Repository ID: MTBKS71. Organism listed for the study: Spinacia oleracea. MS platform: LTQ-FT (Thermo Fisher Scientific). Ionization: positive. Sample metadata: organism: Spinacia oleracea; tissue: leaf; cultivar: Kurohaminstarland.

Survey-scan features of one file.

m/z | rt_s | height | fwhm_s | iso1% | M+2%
423.614 | 1453 | 9.0e4 | 8 | 27 | -
695.294 | 1453 | 4.6e4 | 11 | - | -
609.219 | 1453 | 4.4e4 | 8 | 26 | 11
915.461 | 1453 | 3.3e4 | 8 | - | -
817.221 | 1457 | 1.6e5 | 8 | 38 | 10
509.130 | 1457 | 4.7e4 | 8 | - | -
677.283 | 1464 | 1.1e5 | 7 | 37 | -
592.204 | 1466 | 6.0e4 | 9 | 32 | -
853.387 | 1478 | 3.8e4 | 8 | 39 | -
694.163 | 1480 | 6.9e4 | 12 | 32 | 6
655.152 | 1480 | 5.7e4 | 8 | 28 | -
979.450 | 1480 | 3.5e4 | 23 | 115 | -
1001.461 | 1483 | 5.5e4 | 10 | 51 | 17
847.231 | 1483 | 5.2e4 | 8 | 43 | -
913.481 | 1493 | 5.0e4 | 9 | 57 | -
455.353 | 1493 | 4.6e4 | 9 | 30 | -
261.554 | 1503 | 2.0e5 | 7 | - | -
1131.387 | 1503 | 3.6e4 | 15 | 63 | 25
552.850 | 1503 | 3.2e4 | 10 | - | -
523.108 | 1505 | 5.8e6 | 10 | 19 | 2
1045.213 | 1505 | 9.1e5 | 8 | 49 | 16
174.372 | 1505 | 1.4e5 | 8 | 18 | -
261.557 | 1505 | 6.8e4 | 8 | 17 | -
691.053 | 1505 | 3.7e4 | 10 | - | -
522.603 | 1505 | 3.4e4 | 8 | - | -
614.274 | 1506 | 3.3e4 | 10 | - | -
679.299 | 1511 | 2.1e5 | 6 | 33 | 8
235.181 | 1511 | 1.4e5 | 16 | - | -
677.283 | 1513 | 4.1e4 | 10 | 40 | 21
669.168 | 1523 | 3.7e4 | 7 | 36 | -
1118.727 | 1528 | 4.9e4 | 44 | - | -
755.335 | 1529 | 3.5e4 | 6 | 32 | -
679.298 | 1532 | 1.9e6 | 8 | 33 | 6
339.648 | 1532 | 7.1e4 | 6 | 26 | -
226.437 | 1532 | 3.8e4 | 6 | - | -
235.181 | 1537 | 1.2e5 | 10 | - | -
235.181 | 1541 | 1.5e5 | 36 | - | -
523.146 | 1541 | 3.3e4 | 7 | 25 | -
540.948 | 1542 | 3.6e4 | 47 | - | -
507.114 | 1544 | 3.2e5 | 8 | 25 | -
614.276 | 1552 | 4.0e4 | 9 | - | -
691.059 | 1552 | 3.9e4 | 14 | - | -
1073.242 | 1553 | 1.4e6 | 9 | 48 | 16
268.562 | 1553 | 1.9e5 | 9 | - | -
537.112 | 1553 | 1.6e5 | 12 | 27 | 4
536.619 | 1553 | 6.0e4 | 9 | 13 | -
1145.403 | 1553 | 5.9e4 | 12 | 55 | 30
537.124 | 1555 | 4.7e6 | 12 | 21 | 3
179.044 | 1555 | 9.5e4 | 11 | 17 | -
268.565 | 1555 | 5.2e4 | 11 | 17 | -
235.181 | 1560 | 1.4e5 | 23 | 18 | -
677.283 | 1562 | 4.0e5 | 9 | 40 | 7
572.265 | 1562 | 6.7e4 | 9 | 31 | -
659.273 | 1562 | 3.9e4 | 9 | 41 | -
693.278 | 1562 | 3.8e4 | 11 | 33 | -
540.948 | 1569 | 3.9e4 | 97 | - | -
235.181 | 1578 | 1.2e5 | 9 | - | -
1397.626 | 1585 | 1.1e5 | 8 | 86 | 36
1119.730 | 1589 | 3.4e4 | 94 | - | -
765.299 | 1591 | 1.4e5 | 7 | 33 | 8
377.217 | 1591 | 3.4e4 | 9 | - | -
1265.583 | 1593 | 4.1e4 | 7 | 80 | 29
540.613 | 1598 | 4.7e4 | 88 | - | -
677.355 | 1598 | 3.4e4 | 7 | - | -
763.283 | 1602 | 3.2e4 | 7 | 40 | -
1265.583 | 1615 | 6.0e5 | 9 | 71 | 24
1266.086 | 1615 | 8.9e4 | 9 | 34 | -
1282.612 | 1615 | 8.4e4 | 12 | 50 | 15
679.370 | 1615 | 5.3e4 | 20 | 46 | -
1119.526 | 1615 | 3.7e4 | 9 | 67 | -
1103.531 | 1615 | 3.3e4 | 9 | 64 | 19
1150.569 | 1623 | 3.4e4 | 9 | 55 | 19
1133.542 | 1625 | 1.6e5 | 9 | 55 | 20
807.346 | 1625 | 3.7e4 | 7 | 40 | -
1367.616 | 1634 | 1.8e5 | 9 | 72 | 28
1089.514 | 1634 | 3.6e4 | 9 | 71 | 29
1384.643 | 1634 | 3.5e4 | 9 | - | -
1235.574 | 1645 | 8.8e4 | 9 | 65 | 24
932.783 | 1645 | 6.4e4 | 16 | - | -
932.640 | 1647 | 9.7e4 | 13 | - | -
932.497 | 1647 | 9.2e4 | 13 | - | -
932.353 | 1647 | 6.1e4 | 16 | 17 | -
1087.576 | 1647 | 4.4e4 | 13 | 134 | -
932.926 | 1649 | 3.5e4 | 16 | - | -
932.210 | 1649 | 3.3e4 | 18 | - | -
521.093 | 1656 | 2.4e6 | 10 | 20 | 2
1041.182 | 1656 | 4.7e5 | 10 | 52 | 16
260.546 | 1656 | 9.3e4 | 8 | - | -
173.700 | 1656 | 4.6e4 | 8 | 24 | -
1103.531 | 1664 | 8.4e4 | 13 | 72 | 22
812.416 | 1664 | 4.0e4 | 13 | 28 | -
957.472 | 1664 | 3.7e4 | 13 | 61 | 19
235.181 | 1668 | 1.5e5 | 73 | - | -
1235.573 | 1670 | 5.1e5 | 10 | 66 | 24
1252.601 | 1670 | 5.3e4 | 10 | 58 | 21
679.370 | 1670 | 5.3e4 | 13 | 46 | -
1236.076 | 1670 | 4.5e4 | 8 | 42 | -
1103.530 | 1683 | 2.0e5 | 7 | 58 | 21
679.370 | 1683 | 8.1e4 | 7 | 36 | -
1120.557 | 1683 | 5.1e4 | 9 | 49 | 23
825.428 | 1683 | 4.5e4 | 7 | 47 | -
505.098 | 1705 | 3.1e5 | 10 | 23 | 2
1039.203 | 1708 | 4.9e4 | 8 | 44 | -
267.554 | 1708 | 3.9e4 | 5 | 30 | -
535.108 | 1711 | 2.0e6 | 10 | 23 | 3
1069.211 | 1711 | 4.4e5 | 9 | 50 | 19
267.554 | 1711 | 7.4e4 | 7 | - | -
235.181 | 1713 | 1.3e5 | 18 | - | -
1143.387 | 1713 | 3.4e4 | 12 | 69 | 26
600.297 | 1738 | 8.0e4 | 9 | 29 | -
1409.627 | 1738 | 8.0e4 | 7 | 69 | 31
969.752 | 1740 | 7.4e4 | 20 | - | -
808.294 | 1742 | 2.2e5 | 16 | 2 | -
807.626 | 1742 | 8.7e4 | 18 | 62 | -
969.151 | 1742 | 6.9e4 | 20 | 35 | -
807.960 | 1744 | 3.4e5 | 18 | 6 | -
807.793 | 1744 | 1.8e5 | 20 | 141 | -
969.351 | 1744 | 1.2e5 | 20 | 10 | -
969.552 | 1744 | 9.9e4 | 16 | 8 | -
969.953 | 1744 | 5.3e4 | 18 | - | -
844.143 | 1747 | 8.9e4 | 21 | - | -
808.795 | 1747 | 3.4e4 | 18 | - | -
844.309 | 1749 | 1.1e5 | 20 | 93 | -
844.811 | 1749 | 5.7e4 | 14 | - | -
844.477 | 1753 | 1.5e5 | 21 | 4 | -
1012.971 | 1753 | 4.2e4 | 16 | 18 | -
1013.173 | 1753 | 3.7e4 | 21 | - | -
1013.373 | 1756 | 3.5e4 | 20 | - | -
810.416 | 1771 | 2.8e5 | 665 | 37 | -
810.918 | 1783 | 2.4e5 | 920 | - | -
669.146 | 1790 | 5.9e4 | 9 | 30 | -
235.181 | 1796 | 1.3e5 | 13 | 18 | -
1045.167 | 1806 | 3.5e4 | 21 | 12 | -
1044.966 | 1808 | 3.9e4 | 14 | - | -
699.157 | 1810 | 6.0e5 | 10 | 34 | 7
235.181 | 1823 | 1.3e5 | 9 | 20 | 2
811.920 | 1825 | 4.1e4 | 510 | 9 | -
683.162 | 1848 | 4.9e4 | 9 | 37 | -
235.181 | 1868 | 1.7e5 | 30 | 16 | -
713.172 | 1869 | 5.8e5 | 8 | 35 | 8
378.036 | 1871 | 2.3e5 | 1877 | - | -
235.181 | 1871 | 1.7e5 | 8 | 16 | -
235.181 | 1876 | 1.7e5 | 16 | - | -
992.556 | 1878 | 5.4e4 | 16 | - | -
992.958 | 1880 | 1.8e5 | 17 | 11 | -
993.157 | 1880 | 1.8e5 | 17 | 7 | -
992.757 | 1880 | 1.3e5 | 17 | 33 | -
993.559 | 1880 | 8.5e4 | 17 | - | -
1240.946 | 1880 | 3.9e4 | 14 | - | -
993.358 | 1881 | 1.3e5 | 17 | - | -
645.293 | 1881 | 5.7e4 | 7 | 34 | -
235.181 | 1887 | 1.4e5 | 10 | - | -
683.162 | 1890 | 1.6e5 | 10 | 32 | 8
235.181 | 1908 | 1.5e5 | 23 | 15 | 1
235.181 | 1929 | 1.5e5 | 30 | - | -
1004.325 | 1933 | 2.1e5 | 16 | 9 | -
1004.075 | 1933 | 1.6e5 | 17 | 102 | -
1004.828 | 1933 | 9.3e4 | 16 | - | -
803.662 | 1933 | 3.7e4 | 17 | - | -
1003.825 | 1935 | 7.8e4 | 16 | - | -
803.461 | 1935 | 4.5e4 | 17 | - | -
609.282 | 1939 | 3.2e5 | 1319 | - | -
377.042 | 1943 | 3.8e4 | 1873 | 9 | 99
927.460 | 1943 | 3.4e4 | 8 | 56 | -
522.356 | 1952 | 3.3e4 | 61 | - | -
697.141 | 1965 | 3.3e5 | 10 | 31 | 7
797.434 | 1965 | 4.7e4 | 10 | 49 | 15
235.181 | 1968 | 1.3e5 | 9 | - | -
631.334 | 1981 | 3.3e4 | 9 | - | -
649.344 | 1983 | 1.2e5 | 9 | 35 | 6
666.371 | 1983 | 5.4e4 | 9 | 30 | -
610.285 | 2012 | 1.2e5 | 1238 | - | -
649.344 | 2019 | 7.5e4 | 9 | 34 | 10
711.157 | 2030 | 2.0e5 | 9 | 36 | 9
235.181 | 2041 | 1.3e5 | 13 | 19 | -
681.146 | 2051 | 1.9e5 | 9 | 32 | 7
361.092 | 2051 | 5.1e4 | 10 | 23 | -
235.181 | 2056 | 1.3e5 | 14 | 17 | -
913.481 | 2056 | 5.8e4 | 9 | 51 | 14
795.418 | 2056 | 4.7e4 | 9 | 47 | 10
781.439 | 2064 | 8.5e4 | 11 | 44 | 11
235.181 | 2067 | 1.5e5 | 33 | - | -
825.392 | 2077 | 8.3e4 | 26 | 43 | 12
380.033 | 2080 | 6.9e4 | 1877 | - | -
1123.682 | 2119 | 5.6e4 | 279 | - | -
235.181 | 2126 | 1.4e5 | 7 | 15 | -
897.487 | 2152 | 4.3e4 | 11 | 49 | 15
439.358 | 2152 | 4.2e4 | 11 | 35 | -
914.512 | 2152 | 3.5e4 | 11 | 54 | 20
235.181 | 2163 | 1.5e5 | 34 | - | -
1092.320 | 2165 | 1.3e5 | 12 | 16 | -
1092.071 | 2165 | 9.0e4 | 12 | 113 | -
1092.822 | 2165 | 7.4e4 | 12 | 10 | -
1091.818 | 2165 | 3.9e4 | 10 | - | -
1455.423 | 2165 | 3.5e4 | 12 | 236 | -
826.425 | 2171 | 4.1e4 | 37 | 44 | -
809.397 | 2173 | 2.7e5 | 29 | - | -
677.375 | 2177 | 1.3e6 | 10 | 33 | 7
694.402 | 2177 | 2.6e5 | 12 | 36 | 8
659.366 | 2177 | 1.9e5 | 12 | 34 | 7
1353.748 | 2177 | 8.2e4 | 10 | 72 | 34
515.323 | 2177 | 7.2e4 | 10 | 30 | -
497.312 | 2177 | 6.4e4 | 10 | 35 | -
338.687 | 2177 | 4.1e4 | 10 | 24 | -
1370.775 | 2177 | 3.7e4 | 10 | 66 | -
376.038 | 2179 | 2.3e5 | 1877 | - | -
823.377 | 2183 | 1.7e5 | 31 | 42 | 11
1232.361 | 2190 | 9.5e4 | 13 | 214 | -
762.213 | 2196 | 4.2e4 | 12 | 34 | 99
387.181 | 2196 | 3.4e4 | 10 | 24 | -
781.439 | 2204 | 4.0e4 | 11 | 43 | -
235.181 | 2205 | 1.5e5 | 37 | - | -
487.291 | 2211 | 1.0e5 | 9 | 34 | -
469.280 | 2211 | 9.0e4 | 9 | 28 | -
504.318 | 2211 | 4.7e4 | 11 | - | -
694.402 | 2217 | 3.2e5 | 13 | 40 | 8
1370.773 | 2217 | 5.6e4 | 11 | 77 | 40
338.687 | 2217 | 4.9e4 | 11 | 25 | -
1285.652 | 2217 | 4.2e4 | 14 | 70 | 37
677.375 | 2218 | 1.7e6 | 11 | 34 | 7
1353.747 | 2218 | 2.3e5 | 9 | 67 | 29
515.322 | 2218 | 2.0e5 | 11 | 29 | -
659.365 | 2218 | 9.3e4 | 11 | 35 | 12
353.269 | 2218 | 6.0e4 | 9 | 18 | -
126.543 | 2218 | 5.1e4 | 7 | - | -
614.232 | 2218 | 4.6e4 | 11 | - | -
552.811 | 2218 | 4.1e4 | 11 | - | -
225.796 | 2218 | 3.5e4 | 7 | 28 | -
253.086 | 2220 | 2.0e6 | 12 | 15 | 1
505.165 | 2220 | 1.7e5 | 9 | 34 | 5
929.456 | 2220 | 8.3e4 | 9 | 46 | -
691.051 | 2220 | 3.9e4 | 18 | - | -
614.271 | 2220 | 3.7e4 | 7 | - | -
126.543 | 2222 | 5.3e4 | 12 | - | -
691.037 | 2222 | 4.0e4 | 7 | - | -
614.257 | 2222 | 3.9e4 | 11 | - | -
476.278 | 2244 | 1.0e5 | 11 | 22 | -
487.291 | 2246 | 9.2e4 | 11 | 21 | -
504.318 | 2246 | 4.3e4 | 11 | 25 | -
235.181 | 2247 | 1.5e5 | 27 | 18 | -
807.382 | 2266 | 6.4e4 | 22 | 42 | 6
235.181 | 2275 | 1.4e5 | 26 | - | -
476.278 | 2281 | 6.8e5 | 9 | 20 | 2
235.181 | 2284 | 1.5e5 | 8 | - | -
235.181 | 2289 | 1.4e5 | 12 | - | -
679.392 | 2304 | 6.4e4 | 11 | 35 | -
540.613 | 2316 | 8.0e4 | 254 | 14 | -
518.325 | 2341 | 1.3e5 | 12 | 28 | 4
679.392 | 2349 | 7.8e4 | 10 | 33 | -
540.948 | 2353 | 6.1e4 | 143 | - | -
621.272 | 2354 | 8.7e4 | 164 | - | -
622.275 | 2363 | 3.5e4 | 148 | - | -
540.948 | 2372 | 6.3e4 | 114 | - | -
235.181 | 2374 | 1.4e5 | 10 | 18 | -
518.325 | 2385 | 5.5e5 | 11 | 24 | 3
235.181 | 2387 | 1.3e5 | 8 | - | -
478.294 | 2388 | 2.0e5 | 11 | 21 | -
1102.822 | 2388 | 5.0e4 | 12 | 23 | -
1102.572 | 2388 | 4.6e4 | 12 | 90 | -
655.391 | 2399 | 1.9e5 | 10 | 35 | 6
599.411 | 2399 | 1.1e5 | 10 | 41 | 10
672.418 | 2399 | 5.7e4 | 10 | 31 | 6
235.181 | 2405 | 1.5e5 | 72 | 16 | -
793.403 | 2423 | 5.0e4 | 25 | 46 | 14
478.284 | 2429 | 3.3e4 | 11 | 22 | -
1270.690 | 2429 | 3.3e4 | 11 | 67 | 35
478.293 | 2431 | 8.7e5 | 11 | 20 | 2
955.582 | 2431 | 4.9e4 | 8 | 48 | 19
515.322 | 2442 | 1.4e5 | 11 | 26 | 2
497.312 | 2442 | 1.3e5 | 11 | 25 | 4
532.349 | 2442 | 8.6e4 | 12 | 32 | 6
655.391 | 2455 | 1.7e5 | 11 | 32 | 5
672.418 | 2457 | 6.9e4 | 11 | 30 | 6
532.349 | 2478 | 3.2e5 | 14 | 27 | 4
1046.667 | 2478 | 1.8e5 | 14 | 58 | 17
1011.629 | 2478 | 8.2e4 | 10 | 52 | 20
677.376 | 2478 | 5.7e4 | 10 | 39 | -
515.311 | 2478 | 5.4e4 | 14 | 30 | -
574.360 | 2478 | 4.6e4 | 14 | 29 | -
515.322 | 2480 | 1.4e6 | 14 | 25 | 3
1029.638 | 2480 | 5.7e5 | 10 | 57 | 19
353.269 | 2480 | 1.8e5 | 14 | 18 | -
497.312 | 2480 | 1.4e5 | 10 | 25 | -
1123.600 | 2480 | 7.1e4 | 14 | 72 | 31
257.661 | 2480 | 4.5e4 | 12 | - | -
235.181 | 2482 | 1.4e5 | 42 | - | -
235.181 | 2501 | 1.2e5 | 12 | 17 | -
583.415 | 2507 | 5.1e5 | 11 | 41 | 8
454.294 | 2507 | 7.3e4 | 11 | 21 | -
681.407 | 2514 | 6.8e4 | 12 | 37 | 6
698.434 | 2514 | 3.5e4 | 12 | 36 | -
756.556 | 2519 | 4.9e4 | 425 | - | -
235.181 | 2521 | 1.3e5 | 28 | 16 | -
540.613 | 2521 | 7.7e4 | 281 | - | -
235.181 | 2528 | 1.3e5 | 9 | 16 | -
520.341 | 2530 | 1.5e5 | 14 | 29 | 4
540.948 | 2554 | 6.2e4 | 260 | - | -
454.293 | 2565 | 1.3e6 | 14 | 17 | 2
907.581 | 2565 | 1.2e5 | 12 | 49 | 12
227.146 | 2565 | 4.5e4 | 7 | - | -
227.146 | 2567 | 4.0e4 | 14 | 14 | -
520.340 | 2589 | 4.9e5 | 16 | 24 | 3
714.509 | 2611 | 4.9e4 | 149 | 44 | -
480.309 | 2635 | 1.1e5 | 20 | 24 | 4
714.553 | 2673 | 2.5e5 | 76 | 42 | -
235.181 | 2707 | 1.4e5 | 9 | 15 | 2
736.493 | 2707 | 4.3e4 | 61 | - | -
621.272 | 2749 | 3.6e4 | 36 | 40 | -
955.622 | 2751 | 7.5e4 | 72 | - | -
602.430 | 2755 | 6.6e4 | 42 | 26 | -
1118.728 | 2759 | 8.5e4 | 350 | 61 | -
775.537 | 2761 | 3.1e5 | 59 | 46 | 12
937.591 | 2761 | 1.8e5 | 55 | 50 | 16
601.427 | 2763 | 1.5e5 | 42 | - | -
613.484 | 2764 | 6.2e5 | 54 | 38 | 7
954.618 | 2764 | 1.3e5 | 76 | - | -
759.639 | 2764 | 7.0e4 | 332 | 48 | 12
1132.744 | 2787 | 4.4e4 | 311 | - | -
235.181 | 2832 | 1.4e5 | 116 | 15 | -
738.509 | 2832 | 6.6e4 | 69 | 45 | 12
235.181 | 2840 | 1.3e5 | 9 | - | -
540.948 | 2849 | 4.8e4 | 100 | - | -
778.540 | 2887 | 1.0e5 | 121 | 42 | 7
764.533 | 2889 | 2.1e5 | 56 | - | -
601.427 | 2891 | 7.2e4 | 31 | 49 | -
780.557 | 2893 | 9.4e4 | 121 | - | -
1494.010 | 2895 | 8.7e4 | 37 | 98 | -
765.537 | 2898 | 9.1e4 | 60 | - | -
585.452 | 2900 | 6.1e5 | 40 | 38 | 7
747.506 | 2900 | 3.6e5 | 42 | 44 | 11
1355.784 | 2900 | 6.3e4 | 46 | 93 | 42
781.560 | 2900 | 4.2e4 | 119 | - | -
626.480 | 2900 | 4.0e4 | 35 | 45 | 9
1101.700 | 2906 | 1.2e5 | 1323 | 73 | 24
831.576 | 2907 | 3.8e4 | 38 | - | -
540.948 | 2932 | 3.8e4 | 100 | - | -
235.181 | 2936 | 1.2e5 | 11 | 18 | -
496.341 | 2943 | 7.5e4 | 59 | 27 | 4
235.181 | 2994 | 1.1e5 | 8 | - | -
1139.657 | 3032 | 1.2e5 | 272 | 72 | 29
896.774 | 3032 | 4.3e4 | 84 | 57 | -
235.181 | 3033 | 1.7e5 | 51 | 16 | -
619.437 | 3064 | 4.4e4 | 10 | 37 | -
607.292 | 3075 | 3.7e6 | 28 | 35 | 7
303.646 | 3075 | 1.3e5 | 20 | 25 | -
202.434 | 3075 | 8.8e4 | 20 | 35 | -
303.650 | 3075 | 4.2e4 | 28 | 35 | -
1213.582 | 3077 | 1.5e5 | 19 | 76 | 25
235.181 | 3077 | 1.2e5 | 14 | - | -
202.434 | 3088 | 6.5e4 | 8 | 25 | -
308.001 | 3112 | 3.2e4 | 37 | - | -
1123.681 | 3156 | 3.8e5 | 277 | 67 | 25
235.181 | 3156 | 1.6e5 | 167 | - | -
607.257 | 3158 | 4.1e4 | 13 | 35 | 21
897.631 | 3176 | 3.6e4 | 49 | - | -
607.293 | 3187 | 1.3e5 | 20 | 38 | 7
599.410 | 3200 | 4.7e5 | 16 | 40 | 8
617.421 | 3200 | 8.4e4 | 18 | 42 | 10
235.181 | 3231 | 1.3e5 | 12 | - | -
235.181 | 3263 | 1.2e5 | 10 | - | -
792.565 | 3263 | 7.8e4 | 33 | 50 | 12
1132.743 | 3263 | 3.3e4 | 51 | - | -
775.538 | 3265 | 4.2e4 | 22 | 46 | 13
613.484 | 3267 | 1.2e5 | 22 | 38 | 9
926.587 | 3286 | 3.8e4 | 24 | 55 | 19
585.453 | 3286 | 3.2e4 | 23 | 41 | 8
818.417 | 3303 | 9.1e4 | 11 | 89 | -
236.184 | 3303 | 3.2e4 | 16 | 10 | -
810.416 | 3305 | 2.3e6 | 8 | 86 | -
609.282 | 3305 | 1.6e6 | 10 | 32 | 5
540.614 | 3305 | 4.9e5 | 6 | 88 | -
308.001 | 3305 | 2.9e5 | 8 | 10 | 96
1101.702 | 3305 | 2.3e5 | 12 | 56 | 19
235.181 | 3305 | 2.1e5 | 8 | 13 | 2
405.207 | 3305 | 9.3e4 | 8 | - | -
311.995 | 3305 | 8.1e4 | 8 | 5 | 11
350.118 | 3305 | 7.9e4 | 8 | 17 | -
405.458 | 3305 | 6.8e4 | 10 | - | -
270.145 | 3305 | 4.3e4 | 8 | - | -
1360.766 | 3305 | 4.1e4 | 12 | 164 | -
304.640 | 3305 | 3.8e4 | 12 | 20 | -
625.278 | 3305 | 3.6e4 | 8 | 35 | -
270.313 | 3305 | 3.4e4 | 8 | - | -
551.354 | 3305 | 3.2e4 | 5 | 62 | -
